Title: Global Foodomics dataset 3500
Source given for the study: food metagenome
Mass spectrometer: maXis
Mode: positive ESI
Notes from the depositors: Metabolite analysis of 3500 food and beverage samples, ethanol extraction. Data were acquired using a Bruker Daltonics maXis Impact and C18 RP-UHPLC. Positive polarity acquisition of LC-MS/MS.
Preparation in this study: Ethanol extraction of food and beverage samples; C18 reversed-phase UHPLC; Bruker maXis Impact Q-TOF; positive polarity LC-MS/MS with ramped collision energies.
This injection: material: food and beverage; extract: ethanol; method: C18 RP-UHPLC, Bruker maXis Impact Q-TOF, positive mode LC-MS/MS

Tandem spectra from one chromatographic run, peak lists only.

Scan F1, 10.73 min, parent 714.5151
m/z 123.1173 2 / 184.0731 100 / 185.0755 3 / 237.2199 3 / 263.2352 4 / 293.2813 3 / 306.2790 4 / 337.2744 25 / 338.2766 6 / 339.2848 2 / 378.2768 3 / 573.4865 48 / 574.4916 21 / 575.5008 4.

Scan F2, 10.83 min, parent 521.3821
m/z 125.0001 5 / 184.0729 100 / 185.0761 9 / 270.2754 8 / 283.2614 18 / 299.2209 11 / 439.3788 9 / 440.3816 4 / 521.3828 36.

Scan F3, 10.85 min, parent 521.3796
m/z 184.0734 100 / 262.2556 13 / 264.2666 5 / 270.2781 5 / 283.2602 20 / 521.3799 10.

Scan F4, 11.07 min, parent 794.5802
m/z 146.9812 3 / 164.0088 4 / 184.0726 100 / 185.0770 7 / 650.5248 9 / 651.5238 3 / 653.5506 36 / 654.5539 18 / 655.5591 5 / 733.5135 2 / 735.5258 3 / 791.5428 4 / 792.5870 3.

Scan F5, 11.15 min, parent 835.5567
m/z 146.9814 6 / 184.0741 12 / 241.2156 15 / 355.1392 6 / 409.2558 14 / 410.2612 5 / 449.2899 6 / 595.3458 27 / 596.3456 10 / 635.3777 5 / 649.5151 4 / 651.5323 3 / 780.5483 4 / 835.5549 100.

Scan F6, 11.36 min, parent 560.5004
m/z 557.4964 1 / 560.5023 100.

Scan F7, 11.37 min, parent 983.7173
m/z 309.2854 4 / 335.2192 5 / 671.4885 11 / 983.7146 100.

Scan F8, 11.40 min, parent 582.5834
m/z 298.3112 74 / 299.3154 23 / 300.3183 4 / 306.2762 4 / 311.2946 59 / 312.2973 16 / 579.6646 23 / 580.6013 4 / 580.6734 7 / 582.5818 100.

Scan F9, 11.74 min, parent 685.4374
m/z 685.4366 100.

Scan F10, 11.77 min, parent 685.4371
m/z 685.4370 100.

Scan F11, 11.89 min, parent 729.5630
m/z 95.0858 4 / 184.0727 100 / 185.0757 6 / 337.2748 11 / 339.2906 10 / 363.2883 5 / 392.2941 4 / 665.5074 3 / 685.4356 92 / 686.4406 61 / 687.4418 16 / 726.5715 3 / 727.5482 15 / 729.5645 24.

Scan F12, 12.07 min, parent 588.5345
m/z 587.5469 10 / 588.5339 100.

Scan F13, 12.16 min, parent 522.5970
m/z 184.0719 10 / 270.2803 7 / 270.3159 2 / 283.2660 4 / 522.5969 100.

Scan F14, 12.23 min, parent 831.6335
m/z 146.9821 2 / 184.0734 5 / 307.2630 2 / 309.2774 1 / 649.5114 1 / 651.5318 1 / 707.4973 2 / 766.5638 2 / 771.4884 1 / 773.5055 1 / 831.6337 100.

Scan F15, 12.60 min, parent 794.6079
m/z 146.9804 22 / 184.0727 100 / 185.0759 10 / 186.0759 5 / 650.5183 5 / 653.5573 4 / 733.5162 8 / 734.5201 8 / 735.5286 18 / 736.5332 9 / 737.4559 5 / 791.5345 6 / 792.5865 9 / 794.6000 26.

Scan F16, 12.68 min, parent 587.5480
m/z 585.4397 7 / 585.4813 6 / 585.5385 12 / 587.5525 100.

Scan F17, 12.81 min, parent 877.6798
m/z 309.2913 1 / 877.6771 100.

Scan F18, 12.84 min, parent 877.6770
m/z 309.2795 1 / 310.2846 1 / 810.6003 1 / 877.6776 100.

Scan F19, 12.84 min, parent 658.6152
m/z 658.6111 100.

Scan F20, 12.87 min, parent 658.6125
m/z 658.6129 100.

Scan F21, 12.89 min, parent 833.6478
m/z 146.9819 1 / 184.0742 9 / 215.9983 2 / 310.2815 1 / 697.5112 1 / 705.4887 1 / 707.5030 2 / 766.5818 3 / 767.5748 1 / 775.5242 1 / 830.5745 1 / 831.6974 1 / 833.6505 100.

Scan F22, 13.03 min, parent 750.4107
m/z 164.0075 3 / 184.0736 21 / 185.0772 3 / 359.2598 5 / 361.2726 7 / 363.2876 2 / 389.3076 6 / 611.5397 3 / 705.4789 5 / 709.3813 100 / 710.3850 48 / 711.3837 56 / 712.3865 17 / 713.3878 4.

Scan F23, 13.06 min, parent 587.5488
m/z 587.4221 1 / 587.5480 100.

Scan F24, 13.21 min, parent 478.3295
m/z 95.0852 5 / 109.1015 5 / 121.0999 4 / 125.0011 5 / 135.1154 5 / 163.0159 7 / 184.0735 4 / 265.2492 5 / 308.2940 6 / 337.2722 14 / 338.2779 4 / 339.2888 100 / 340.2938 17 / 478.3285 23.

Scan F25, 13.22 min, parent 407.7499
m/z 86.0964 44 / 124.9996 65 / 163.0142 100 / 170.9942 25 / 174.9898 36 / 181.0252 23 / 184.0730 97 / 185.0102 35 / 189.0040 48 / 190.9995 24 / 199.0008 22 / 333.1566 24 / 334.1689 29 / 335.1659 68.

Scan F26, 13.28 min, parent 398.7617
m/z 86.0961 8 / 115.9625 12 / 125.0022 13 / 163.0142 23 / 184.0745 8 / 313.2040 14 / 319.1934 31 / 320.1985 11 / 321.2117 10 / 331.2144 25 / 337.2035 100 / 338.2085 19 / 339.2208 36 / 355.2132 11.
